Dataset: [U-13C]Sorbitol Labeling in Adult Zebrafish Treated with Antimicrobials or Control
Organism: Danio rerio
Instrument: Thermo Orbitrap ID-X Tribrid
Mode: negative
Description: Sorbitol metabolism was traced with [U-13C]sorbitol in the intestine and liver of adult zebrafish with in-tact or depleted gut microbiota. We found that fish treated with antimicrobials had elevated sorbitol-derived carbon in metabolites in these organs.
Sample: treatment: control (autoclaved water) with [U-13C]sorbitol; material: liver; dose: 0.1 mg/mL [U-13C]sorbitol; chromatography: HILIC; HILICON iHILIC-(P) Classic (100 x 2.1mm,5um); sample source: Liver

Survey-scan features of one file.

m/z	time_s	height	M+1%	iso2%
200.129	91	4.6e3	-	-
122.072	91	4.5e3	-	-
78.959	91	4.4e3	-	-
462.299	91	4.4e3	-	-
191.092	91	4.3e3	-	-
221.081	91	4.1e3	-	-
281.139	91	4.0e3	-	-
235.118	91	4.0e3	-	-
237.113	91	4.0e3	-	-
195.066	91	3.4e3	-	-
253.107	91	3.1e3	-	-
243.171	91	3.1e3	-	-
185.082	91	3.2e4	-	-
199.061	91	1.5e4	-	-
203.092	91	1.5e4	-	-
180.033	91	1.1e4	-	-
68.996	91	8.3e3	-	-
243.160	91	7.0e3	-	-
237.124	91	5.1e3	-	-
568.362	91	4.5e3	-	-
155.035	91	4.1e3	-	-
250.093	91	4.1e3	-	-
492.309	91	4.1e3	-	-
249.134	91	3.8e3	-	-
110.025	91	3.6e3	-	-
289.129	91	3.4e3	-	-
285.134	91	3.3e3	-	-
99.045	91	3.2e3	-	-
152.071	91	3.1e3	-	-
87.045	91	3.1e3	-	-
245.175	91	3.0e3	-	-
151.040	91	2.6e3	-	-
172.098	91	1.9e4	-	-
201.076	91	8.1e3	-	-
161.082	91	8.0e3	-	-
141.013	91	4.6e3	-	-
218.006	91	4.5e3	-	-
165.055	91	4.2e3	-	-
140.072	91	2.9e3	-	-
273.171	91	2.9e3	-	-
234.080	92	9.7e3	-	-
186.113	92	4.7e3	-	-
99.008	92	2.8e3	-	-
245.104	92	2.8e3	-	-
159.066	92	1.8e4	-	-
202.026	92	3.8e3	-	-
119.032	92	3.3e3	-	-
199.172	92	3.2e3	-	-
170.082	92	3.2e3	-	-
156.998	92	3.1e3	-	-
97.066	92	2.6e3	-	-
131.071	93	3.9e4	-	-
174.957	93	3.9e4	-	-
158.082	93	4.4e3	-	-
167.035	93	3.3e3	-	-
149.944	93	2.7e3	-	-
116.934	93	2.6e3	-	-
180.030	94	3.6e4	7	-
125.900	94	9.0e3	-	-
123.902	94	3.4e4	-	-
141.020	94	9.5e3	-	-
95.025	94	2.9e3	-	-
68.996	95	1.7e4	-	-
201.025	95	1.5e4	-	-
213.016	95	3.3e3	-	-
175.099	95	3.0e3	-	-
147.030	95	9.1e3	-	-
132.868	95	6.1e3	-	-
174.992	95	4.3e3	-	-
156.998	95	4.3e3	-	-
103.040	96	5.9e4	-	-
120.038	97	2.4e4	-	-
121.029	97	1.1e4	-	-
141.020	97	9.3e3	-	-
125.900	97	8.2e3	-	-
169.099	97	2.6e3	-	-
223.021	97	2.7e3	-	-
114.936	98	5.3e3	-	-
134.866	98	3.5e3	-	-
112.052	99	5.0e3	-	-
106.041	99	4.2e3	-	-
189.114	99	2.7e3	-	-
87.009	100	1.2e4	-	-
121.040	100	2.6e3	-	-
101.024	101	1.4e4	-	-
127.015	101	7.3e3	-	-
75.009	101	1.0e4	-	-
175.061	102	1.6e4	10	-
138.019	103	5.3e3	-	-
83.025	104	1.6e4	-	-
141.020	104	1.1e4	-	-
112.999	104	1.0e4	-	-
113.024	104	3.2e3	-	-
146.966	105	4.3e4	-	-
185.009	105	2.4e4	-	-
119.037	105	1.4e4	-	-
122.025	105	2.8e3	-	-
169.088	106	2.7e3	-	-
137.024	106	4.4e3	-	-
73.029	107	3.9e4	-	-
117.056	107	2.2e4	4	-
116.072	107	1.1e4	-	-
129.020	107	3.6e3	-	-
143.035	108	1.8e4	-	-
146.966	109	5.5e4	-	-
120.038	109	3.2e4	-	-
109.040	109	3.5e3	-	-
129.019	109	3.2e3	-	-
99.020	109	3.1e3	-	-
118.993	109	1.3e4	-	-
88.040	110	7.6e3	-	-
82.041	110	3.8e3	-	-
76.970	110	2.9e3	-	-
74.025	111	2.9e3	-	-
130.087	111	2.0e4	-	-
134.894	111	5.7e3	-	-
114.936	111	5.1e3	-	-
73.029	112	3.7e4	-	-
127.001	112	7.4e3	-	-
126.031	112	3.1e3	-	-
121.030	113	6.4e3	-	-
127.003	114	2.9e3	-	-
116.973	114	4.9e3	-	-
258.000	114	4.8e3	-	-
119.947	114	3.5e3	-	-
143.991	115	1.4e4	-	-
356.171	115	9.2e3	24	-
158.054	115	3.7e3	-	-
141.019	115	1.8e4	-	-
99.006	115	5.0e3	-	-
130.957	115	3.7e3	-	-
818.592	116	1.4e4	-	-
141.013	116	4.9e3	-	-
96.977	116	3.3e3	-	-
866.586	116	3.0e3	-	-
76.970	117	3.0e4	-	-
155.004	117	8.2e3	-	-
113.061	117	7.2e3	-	-
121.031	117	7.1e3	-	-
531.320	117	4.2e3	-	-
143.992	117	3.3e3	-	-
147.030	117	5.8e3	-	-
154.998	117	5.6e3	-	-
95.980	117	3.5e3	-	-
154.947	117	3.5e3	-	-
890.592	117	3.3e3	63	-
146.046	117	3.0e3	-	-
329.249	117	2.8e3	-	-
172.958	118	3.1e4	-	-
819.596	118	7.2e3	-	-
174.956	118	5.3e3	-	-
232.981	118	4.6e3	-	-
176.983	118	3.7e3	-	-
171.067	118	3.6e3	-	-
116.036	118	2.7e3	-	-
156.991	118	3.5e4	-	-
864.576	118	1.6e4	48	-
256.238	118	8.0e3	-	-
816.577	118	5.6e3	36	-
169.017	118	5.1e3	-	-
157.006	118	5.1e3	-	-
173.083	118	4.9e3	-	-
844.608	118	3.3e3	-	-
135.971	118	2.8e3	-	-
155.005	119	9.2e3	-	-
232.979	119	7.3e3	-	-
154.997	119	3.7e3	-	-
114.936	119	3.2e3	-	-
173.957	119	3.1e3	-	-
233.156	119	2.6e3	-	-
142.020	120	2.9e4	-	-
169.098	120	1.1e4	-	-
83.025	120	4.9e3	-	-
166.055	120	3.9e3	-	-
201.027	120	3.5e3	-	-
270.102	120	5.9e4	-	-
156.998	120	1.8e4	-	-
151.043	120	1.6e4	-	-
223.020	120	8.4e3	-	-
223.021	120	4.8e3	-	-
531.282	120	4.6e3	-	-
173.423	120	3.6e3	-	-
156.006	120	3.3e3	-	-
265.150	120	3.0e3	-	-
110.036	120	2.9e3	-	-
201.115	120	2.6e3	-	-
141.020	121	8.7e3	-	-
180.034	121	6.7e3	-	-
157.000	121	4.8e3	-	-
166.054	121	7.0e3	-	-
515.288	121	4.9e3	-	-
87.003	121	4.2e3	-	-
173.119	121	3.0e3	-	-
78.959	122	5.1e4	-	-
121.031	122	1.0e4	-	-
155.006	122	8.4e3	-	-
531.324	122	5.4e3	-	-
141.023	122	3.2e3	-	-
96.977	122	2.6e3	-	-
120.038	122	1.8e4	-	-
